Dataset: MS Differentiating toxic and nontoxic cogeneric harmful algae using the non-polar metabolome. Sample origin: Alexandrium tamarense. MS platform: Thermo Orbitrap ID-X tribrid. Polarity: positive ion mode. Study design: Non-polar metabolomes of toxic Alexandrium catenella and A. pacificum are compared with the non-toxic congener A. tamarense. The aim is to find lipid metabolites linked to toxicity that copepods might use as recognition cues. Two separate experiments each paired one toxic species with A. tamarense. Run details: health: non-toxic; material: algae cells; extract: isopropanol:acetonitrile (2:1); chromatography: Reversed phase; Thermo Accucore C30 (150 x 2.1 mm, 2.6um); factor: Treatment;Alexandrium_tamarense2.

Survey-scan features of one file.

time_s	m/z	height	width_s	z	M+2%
108	356.316	2.5e6	3	1	-
108	305.248	1.8e6	4	1	-
108	323.258	1.4e6	8	-	-
108	544.421	1.4e6	18	1	-
108	399.253	1.0e6	3	-	-
108	571.440	7.4e5	17	-	-
108	547.361	7.2e5	10	-	-
108	618.421	7.0e5	19	-	-
108	361.271	6.9e5	3	-	-
109	476.358	1.8e6	3	-	-
109	482.384	1.1e6	19	1	-
109	628.442	1.1e6	20	-	-
109	670.453	9.2e5	9	-	-
109	363.251	9.1e5	6	-	-
109	680.379	7.6e5	7	1	-
109	728.495	7.5e5	18	-	-
109	533.345	7.1e5	11	-	-
109	612.411	1.1e6	7	1	-
109	790.552	1.0e6	3	-	-
109	544.363	9.4e5	3	-	-
109	672.468	9.2e5	20	-	-
110	746.526	2.0e6	3	-	-
110	458.384	1.9e6	17	1	-
110	568.421	1.1e6	14	-	-
110	516.426	1.0e6	7	-	-
110	538.410	7.1e5	15	-	-
110	700.463	6.8e5	42	-	-
110	601.450	6.7e5	25	-	-
110	702.500	3.4e6	3	1	-
110	291.232	2.2e6	4	-	-
110	351.289	1.9e6	4	-	-
110	415.361	1.7e6	4	-	-
110	269.248	9.7e5	4	-	-
110	564.389	9.1e5	3	-	-
111	456.405	1.9e6	11	-	-
111	411.347	1.3e6	6	1	-
111	534.400	1.2e6	5	1	-
111	326.378	9.9e5	2	-	-
111	391.282	9.2e5	5	-	-
111	331.227	8.8e5	6	-	-
111	490.337	3.4e6	3	1	-
111	500.395	2.2e6	18	-	-
111	827.440	2.0e6	2	-	-
111	361.222	1.9e6	3	-	-
111	284.331	1.6e6	3	-	-
111	273.097	1.3e6	3	-	-
111	461.324	8.1e5	7	-	-
112	526.410	1.9e6	19	1	-
112	504.353	1.8e6	4	-	-
112	612.447	1.3e6	18	-	-
112	505.350	1.0e6	7	-	-
112	393.300	9.4e5	29	-	-
112	487.382	8.8e5	12	-	-
112	854.584	7.8e5	3	-	-
112	514.410	2.6e6	14	-	-
112	360.362	1.3e6	3	-	-
112	491.334	1.1e6	8	-	-
112	810.557	1.0e6	4	1	-
113	370.332	3.7e6	4	1	-
113	412.379	2.0e6	4	1	-
113	531.350	1.9e6	3	-	-
113	219.174	1.2e6	3	-	-
113	575.377	1.1e6	4	1	-
113	342.300	9.8e5	4	-	-
113	501.398	7.6e5	17	-	-
114	482.369	4.9e6	3	1	-
114	275.201	2.5e6	3	-	-
114	352.285	2.3e6	3	1	-
114	766.531	1.9e6	3	1	-
114	487.324	1.6e6	3	-	-
114	712.442	8.9e5	5	1	-
114	438.343	3.7e6	4	1	-
114	443.298	2.1e6	3	-	-
114	678.479	2.0e6	4	1	-
114	722.505	1.8e6	4	1	-
114	439.342	1.1e6	26	-	-
114	227.201	7.7e5	3	-	-
114	407.316	7.4e5	7	-	-
115	381.300	2.8e6	4	1	-
115	394.316	1.8e6	3	-	-
115	572.416	1.7e6	19	-	-
115	396.241	1.6e6	3	-	-
115	399.272	1.3e6	3	-	-
115	319.263	1.2e6	8	-	-
115	377.290	1.0e6	2	-	-
115	401.269	9.9e5	9	-	-
115	825.557	6.9e5	5	-	-
115	426.358	3.1e6	5	1	-
115	634.452	2.3e6	3	1	-
115	355.284	2.2e6	13	1	-
115	297.242	9.5e5	4	-	-
116	590.426	2.5e6	4	1	-
116	707.398	7.9e5	2	-	-
116	360.363	3.6e6	3	1	-
116	468.405	2.8e6	6	1	-
116	546.400	2.7e6	4	1	-
116	702.442	2.3e6	3	1	-
116	540.426	1.6e6	16	-	-
116	607.183	1.6e6	3	1	-
116	685.251	7.5e5	2	-	-
